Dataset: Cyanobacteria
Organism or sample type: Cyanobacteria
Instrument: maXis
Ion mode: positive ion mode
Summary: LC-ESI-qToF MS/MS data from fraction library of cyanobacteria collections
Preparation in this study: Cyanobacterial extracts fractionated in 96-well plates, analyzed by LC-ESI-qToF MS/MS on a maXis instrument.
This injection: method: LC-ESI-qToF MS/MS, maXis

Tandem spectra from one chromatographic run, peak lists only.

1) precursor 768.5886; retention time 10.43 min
199.1683/67.1
200.1749/11.4
225.1772/11.2
226.9499/60.4
227.1988/100.0
228.2042/16.8
264.1770/11.9
306.1779/15.6
362.9278/13.3
406.9411/11.2
415.7692/11.2
430.9136/12.8
443.3062/12.1
469.3376/11.4
489.4090/10.7
494.5552/11.7
498.9014/17.7
509.2917/10.7
509.5971/13.5
531.5840/11.4
546.4339/11.7
571.4567/12.6
634.8834/12.4
698.9308/10.7
701.4430/12.4
765.5381/62.9
766.5489/40.1
768.5884/77.6

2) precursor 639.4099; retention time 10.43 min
122.0587/7.0
142.9338/6.3
163.1496/6.5
181.0310/7.0
226.9513/8.0
227.1993/15.4
252.2167/5.6
267.0376/6.9
283.2632/12.5
362.9212/5.6
369.2452/5.9
375.1945/5.6
389.3885/5.9
395.2109/6.6
433.1999/5.9
454.1852/6.6
458.9525/6.2
511.2673/6.2
551.3448/5.9
570.3677/5.9
603.8764/6.0
605.3250/7.1
622.3615/8.5
624.4636/5.6
636.5181/9.3
636.9083/10.4
637.4164/12.2
639.4085/100.0

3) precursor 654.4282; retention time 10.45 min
133.0845/0.6
227.1991/9.8
228.2019/1.8
253.2318/0.6
339.9683/0.6
345.2246/0.7
486.3620/0.6
487.3615/0.6
554.3293/0.6
620.4195/0.8
628.2130/0.7
646.4415/0.6
651.2034/0.6
651.3693/0.7
651.5057/0.6
651.9451/15.2
652.3754/0.7
652.4464/12.3
652.5201/1.6
654.4224/100.0

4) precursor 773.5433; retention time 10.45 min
158.9597/2.6
199.1674/2.8
209.1190/1.9
226.2175/3.1
226.9475/5.8
227.1991/5.0
244.9457/1.8
255.2327/1.8
311.2583/1.8
333.2750/1.8
430.9079/5.3
437.2348/1.7
442.3142/1.9
450.6663/1.9
546.4150/2.2
573.3492/1.9
575.3731/1.7
654.4310/3.2
655.9033/2.0
705.3899/2.1
769.5826/3.5
770.5378/3.2
770.6124/2.4
770.6958/1.8
771.4838/15.6
771.5834/3.3
771.6279/3.6
773.5361/100.0

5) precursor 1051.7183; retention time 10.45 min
93.0078/3.8
158.9633/7.0
164.9132/4.3
219.9303/3.9
226.9497/8.3
228.2032/4.0
232.9359/3.8
320.8689/5.2
385.2865/4.1
436.8603/3.8
441.2805/4.2
498.9070/3.8
504.2546/5.8
540.8881/4.3
566.4276/4.0
566.9114/4.5
572.4551/4.2
575.8889/4.0
627.2156/3.8
654.9323/4.0
655.9390/4.7
726.9017/4.7
839.3248/5.2
933.2596/4.1
987.6572/4.1
1049.0034/4.4
1049.7201/5.9
1051.7056/100.0

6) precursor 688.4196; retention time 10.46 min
158.9606/5.8
226.9536/10.7
279.1831/5.2
303.0925/6.7
312.2669/5.6
342.1590/5.7
343.1132/5.5
349.1859/5.5
485.2635/5.5
575.3827/6.4
617.4148/7.1
618.9637/5.5
624.7390/5.1
647.6920/5.3
650.8718/5.7
650.9175/5.1
654.4209/100.0
654.9252/82.7
655.1695/5.1
655.4257/52.2
655.9245/15.9
656.4278/7.2
658.9448/5.2
684.4293/8.5
684.5984/6.6
685.4385/7.9
685.9150/5.3
686.4309/13.7

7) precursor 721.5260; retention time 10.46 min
216.9241/10.7
220.1538/13.0
226.2118/24.8
226.9493/24.0
240.2431/12.4
243.1725/10.9
248.2116/9.2
291.2275/9.5
382.1870/10.1
481.4043/10.1
501.4027/10.3
531.4698/10.5
539.5281/11.1
549.8259/12.6
578.3024/16.4
616.8759/12.2
654.4171/31.7
654.9226/18.5
655.4091/10.3
655.4548/10.3
655.9222/10.9
682.0424/9.9
717.5494/10.7
718.4659/11.1
719.3953/9.7
719.4852/29.6
719.7823/10.3
721.5190/100.0

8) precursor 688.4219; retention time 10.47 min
129.9848/9.4
142.9359/9.4
149.0170/9.6
211.0866/11.5
215.1631/13.5
226.9543/9.6
313.1786/9.1
386.2992/12.0
404.9034/11.1
446.4134/12.0
480.9111/9.6
489.7857/11.3
617.4160/10.5
622.3937/14.4
654.2480/12.2
654.4238/100.0
654.6757/9.6
654.9181/58.8
655.4211/52.7
655.9309/29.2
656.4296/12.0
666.4407/9.4
667.1243/13.5
680.4791/11.5
684.4299/28.3
685.3250/9.6
685.4327/25.5
686.4312/16.6

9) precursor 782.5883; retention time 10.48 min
124.1032/6.5
151.0379/6.5
226.9544/17.5
227.1163/7.2
242.9159/6.7
243.2045/7.7
257.0978/6.7
258.1073/7.8
287.3093/6.7
311.2936/7.2
314.0633/6.5
316.7922/6.9
323.2722/8.8
342.1665/7.2
399.1171/6.9
446.9056/6.5
510.8596/8.0
595.1281/7.8
613.3714/6.9
643.7576/6.7
647.2872/10.4
735.4807/6.9
740.5800/7.7
746.9572/8.2
779.5440/13.7
779.5809/8.5
780.6077/11.1
782.5854/100.0

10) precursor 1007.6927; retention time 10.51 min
158.9613/7.2
164.9162/5.4
216.9188/5.5
220.8823/5.9
226.9500/19.8
227.2007/5.4
227.9604/7.2
255.1363/5.7
265.9785/8.2
267.0898/8.7
273.1740/7.0
346.0142/5.9
430.9207/5.9
469.9071/5.5
480.5456/5.9
489.8087/5.5
495.5708/5.5
500.7936/6.8
502.3939/5.9
533.8581/5.7
568.4777/5.5
583.2692/7.0
951.5548/6.0
1003.7059/8.4
1004.6074/7.3
1004.7468/6.8
1005.6650/7.7
1007.6846/100.0

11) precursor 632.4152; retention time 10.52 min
226.9492/1.6
227.1995/6.3
228.2025/1.1
333.1890/1.0
362.9262/1.3
430.9098/2.4
441.2901/0.6
498.8988/2.7
562.5091/0.6
566.8886/0.8
569.3108/0.6
569.3951/0.6
591.2833/0.5
617.4308/0.6
618.1381/0.7
621.4119/0.7
627.5508/0.6
628.9572/0.6
629.4730/0.6
629.9303/11.6
630.2975/0.5
630.4371/10.0
632.4111/100.0

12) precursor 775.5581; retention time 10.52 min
122.0939/2.9
158.9629/2.8
164.9365/3.6
178.1317/3.4
227.1976/3.0
257.0918/2.8
281.0424/2.8
319.0958/3.2
339.3260/6.4
362.9244/2.9
401.9377/2.9
428.8817/2.9
441.3055/4.3
480.5365/2.8
553.9929/3.2
561.3862/3.0
704.4189/4.4
706.4223/3.4
727.3109/3.6
729.3950/2.9
771.4844/11.6
771.5951/5.9
772.0238/2.9
772.4838/8.5
772.5977/4.4
772.6394/3.2
773.5363/14.6
775.5516/100.0

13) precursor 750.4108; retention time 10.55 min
107.9673/4.3
200.0984/4.1
226.2121/7.0
226.9559/4.9
254.2574/4.7
258.1625/4.1
441.3076/4.7
494.5426/4.5
521.7874/4.6
632.4125/4.8
693.4389/4.3
694.3490/9.2
695.3474/10.1
709.3806/100.0
709.4866/6.2
710.3832/68.6
711.3811/70.9
712.3802/24.4
713.3930/9.4
717.6348/4.8
737.7842/4.4
746.8544/4.9
747.5851/14.4
747.8619/5.5
748.5084/6.5
748.5844/6.8
748.8594/6.8
750.3995/5.7

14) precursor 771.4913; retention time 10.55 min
125.0632/8.5
125.1345/9.8
158.9646/14.7
195.0072/9.2
226.2142/13.4
226.9511/40.0
227.1920/10.1
237.0096/8.5
242.9322/8.2
264.1791/13.2
309.2927/8.3
324.3441/8.7
362.9231/18.5
363.8919/8.3
430.9096/17.4
498.9000/15.8
537.9316/8.5
566.9134/8.7
634.8856/10.7
638.3575/9.4
654.9681/9.8
764.1705/9.1
767.5962/21.9
767.9904/8.9
768.6006/19.4
769.4735/19.8
769.5804/24.3
771.4850/100.0

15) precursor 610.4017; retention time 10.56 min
123.1190/0.7
177.1084/0.7
227.2018/8.2
228.2041/2.5
276.7621/0.7
336.9153/0.7
510.8123/1.2
554.2710/0.6
560.2473/0.7
589.1060/0.9
592.5844/0.8
599.9099/0.9
600.4104/0.7
607.3932/1.3
607.4623/1.0
607.8265/0.9
607.9212/7.8
608.4193/8.9
608.6739/0.8
610.3980/100.0

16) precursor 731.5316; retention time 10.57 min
142.9375/2.2
151.1144/2.2
166.9290/2.0
184.8820/2.0
226.2224/2.1
226.9490/3.2
227.2072/2.2
234.9034/2.5
255.2291/2.0
264.8442/2.5
300.8967/3.3
311.2528/3.3
339.3154/2.3
340.3370/3.9
362.8603/2.0
451.2221/2.0
610.4299/2.2
610.9365/2.7
661.4567/2.0
699.4905/2.2
727.4611/6.0
727.5806/2.8
728.4639/3.9
728.5783/3.4
729.2681/2.0
729.5107/70.0
729.7102/2.4
731.5282/100.0

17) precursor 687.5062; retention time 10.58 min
123.1168/1.8
142.9389/2.1
155.1015/1.7
162.9035/1.5
226.9483/2.7
245.1182/1.5
271.0734/2.8
317.1585/1.9
350.8856/1.6
375.2057/1.5
379.1898/1.7
431.1529/1.7
507.2738/1.5
558.2187/2.0
600.2397/1.7
643.4201/1.6
654.3170/1.5
654.4232/2.0
654.4850/1.5
670.4882/1.5
676.3710/1.8
681.4636/1.7
683.4387/2.6
684.4373/3.2
684.9647/1.6
685.4873/27.2
687.5034/100.0

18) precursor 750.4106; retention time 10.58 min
164.9185/5.6
170.9646/3.5
200.9469/3.5
226.9516/4.1
237.2581/3.3
319.0470/3.6
362.9352/3.8
386.3361/4.4
673.3516/3.7
685.3450/4.6
687.4931/4.1
693.3545/4.3
696.3528/5.3
709.3798/100.0
710.3857/41.6
710.7422/3.8
711.3826/62.9
712.3792/19.2
713.3857/3.6
715.4736/4.3
721.4635/3.5
746.4885/3.3
746.8349/4.5
747.5825/15.7
748.5018/4.6
748.5915/7.6
748.8472/5.4
750.4024/5.3

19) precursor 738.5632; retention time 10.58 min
133.0828/11.0
149.1367/11.2
158.9614/18.1
190.0861/11.2
226.2213/10.8
244.8658/9.6
278.2441/10.8
296.9954/9.9
303.9331/9.6
320.2640/10.6
389.2049/10.8
405.0974/10.8
430.9145/17.2
484.3718/9.6
488.3749/9.9
498.9036/16.7
519.2587/10.3
549.0773/10.1
570.3169/9.6
632.4083/10.8
659.3828/9.6
668.5056/10.3
674.3694/10.8
695.5485/11.5
710.3603/11.2
735.5571/12.2
737.0175/11.7
738.5608/100.0

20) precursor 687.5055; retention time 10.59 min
142.9350/0.8
197.9728/1.0
226.9527/0.8
227.9605/0.9
237.1076/0.9
263.1655/0.9
271.0829/2.1
271.9176/1.0
309.1841/0.8
379.1891/0.8
382.3517/0.9
485.3161/1.1
500.5580/0.9
513.4464/0.9
549.8650/0.8
622.4032/0.8
623.9174/0.8
683.4352/1.8
683.9380/0.8
684.4386/7.6
684.5786/0.9
684.6356/1.1
685.3663/1.3
685.4847/32.2
685.6185/0.8
685.6932/0.9
686.0028/1.2
687.5015/100.0

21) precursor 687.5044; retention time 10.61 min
158.9644/1.1
164.9187/1.8
267.0052/1.3
271.0771/1.8
357.9024/1.1
375.1932/1.4
437.2566/1.1
650.4266/1.5
651.9452/1.1
668.5349/1.4
683.4343/2.2
683.9436/1.2
684.4391/3.7
684.5681/1.2
684.8954/1.1
685.4850/52.4
687.5011/100.0

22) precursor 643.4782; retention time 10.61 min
109.0266/2.8
133.0894/3.0
164.9213/7.0
215.9174/2.9
232.9093/3.2
245.1644/3.0
255.2421/2.3
312.2923/2.9
321.2078/2.5
469.8035/2.5
474.1880/2.8
556.4319/2.5
610.3965/16.7
610.8876/7.1
611.0168/3.3
611.3983/2.5
611.9095/2.7
631.8513/2.8
637.5675/2.6
639.3970/2.8
639.4634/3.0
640.4089/4.6
640.5797/2.9
640.9037/2.8
640.9592/2.5
641.3975/6.1
641.4594/3.2
643.4730/100.0

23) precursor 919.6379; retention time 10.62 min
142.9436/7.4
200.9493/9.2
226.9472/10.8
232.9088/11.5
234.9151/10.0
254.9964/6.6
257.0728/8.2
294.9406/7.9
298.2617/6.6
323.9101/8.1
326.8109/7.1
368.8744/11.6
401.9500/7.9
402.1136/7.6
415.2094/8.9
422.1775/8.7
426.3384/7.1
430.9112/7.8
455.0908/7.3
483.4819/6.8
509.4400/6.9
636.9144/7.3
656.8124/9.5
712.1262/6.9
789.9975/7.9
917.4671/11.3
917.6607/16.0
919.6315/100.0

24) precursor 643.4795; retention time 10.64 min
125.1009/1.3
136.1073/1.7
164.9173/3.2
184.8833/1.6
219.1346/1.3
228.2038/1.4
232.9080/3.5
303.9636/1.5
304.9698/1.3
331.1681/1.9
339.3235/1.5
343.3167/1.4
347.7971/1.7
365.1682/1.3
482.2529/1.3
513.9692/1.3
529.1777/1.4
554.0869/1.3
589.3799/2.0
610.4028/2.3
610.9104/1.4
611.4207/1.7
625.5235/1.5
628.0398/2.0
637.9092/1.5
640.4108/3.7
641.4178/5.1
643.4749/100.0

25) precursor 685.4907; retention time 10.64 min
171.1334/5.5
210.9656/4.1
211.0437/4.3
220.0814/4.1
226.9468/5.6
255.2094/3.9
257.0696/4.1
263.9051/4.1
271.9221/7.4
315.2007/6.5
322.1394/3.8
339.3298/3.8
340.3325/5.9
396.7674/4.0
413.1801/4.4
465.3535/4.1
494.5497/4.0
541.3754/4.5
542.3622/4.2
588.3801/4.4
631.3210/4.2
663.9114/4.3
669.5460/3.8
681.9452/4.5
682.4343/3.9
682.5482/4.6
683.4300/61.9
685.4860/100.0

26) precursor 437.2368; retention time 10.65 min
165.9939/5.8
184.8889/8.1
186.8805/5.8
197.8522/6.1
265.9622/7.4
303.0953/6.1
304.9915/5.8
315.1694/7.6
320.8620/5.8
356.1311/5.6
371.1574/10.0
395.3217/7.0
418.3706/6.1
423.3519/7.0
434.2989/10.0
434.4809/5.6
435.1848/5.2
435.2737/10.3
435.3567/6.7
437.2330/100.0

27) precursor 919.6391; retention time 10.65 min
142.9433/4.8
150.9746/4.9
226.9488/18.5
232.9040/4.9
232.9417/6.0
254.9906/5.1
264.9343/5.5
282.2717/4.7
290.1743/5.1
363.9370/5.2
419.0915/5.3
456.8189/4.7
485.3041/4.8
490.3682/4.8
494.5622/5.5
615.3162/4.9
677.9730/5.1
686.3337/4.9
711.3084/7.2
712.9708/5.1
749.5283/5.2
752.3176/5.5
854.2575/4.9
915.6616/6.2
917.4611/9.0
917.6234/6.6
917.6710/10.9
919.6333/100.0

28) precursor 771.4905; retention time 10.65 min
74.0808/11.4
158.9663/17.2
215.0876/10.9
226.9496/57.5
227.2187/10.0
237.1104/10.5
294.9402/10.2
305.1445/12.5
308.2955/9.8
310.1715/10.5
340.7181/11.4
357.1572/9.8
362.9247/12.2
365.1758/9.8
430.9126/18.3
460.3693/10.9
468.3551/12.0
498.9000/31.4
518.4006/10.2
566.8898/33.0
569.4223/11.8
637.4117/10.5
684.5881/11.4
738.4641/11.1
767.5955/18.9
768.5956/15.8
769.6151/31.2
771.4870/100.0

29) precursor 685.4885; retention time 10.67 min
122.0919/5.7
158.9646/9.9
171.0608/5.4
177.1162/6.0
232.9095/11.2
265.9594/7.3
271.0788/11.7
278.9116/5.1
280.8962/6.2
339.3278/5.6
341.2112/7.1
342.2156/5.4
370.9689/5.1
397.3114/5.7
419.2185/6.4
445.3349/5.4
513.3385/5.7
535.8197/5.2
553.9238/6.3
614.3796/5.7
620.4525/7.8
637.0962/6.7
643.8709/5.2
650.2855/5.2
682.4387/7.8
683.4371/100.0
683.5989/13.4
685.4909/46.9

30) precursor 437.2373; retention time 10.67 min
112.9539/6.0
149.0248/8.2
184.8905/9.7
229.2004/6.6
252.8677/3.9
284.2989/7.7
320.8631/4.9
321.8540/3.7
388.8522/6.2
407.2069/4.9
421.3974/5.3
434.2892/6.2
435.1249/5.2
435.2338/6.5
437.2350/100.0
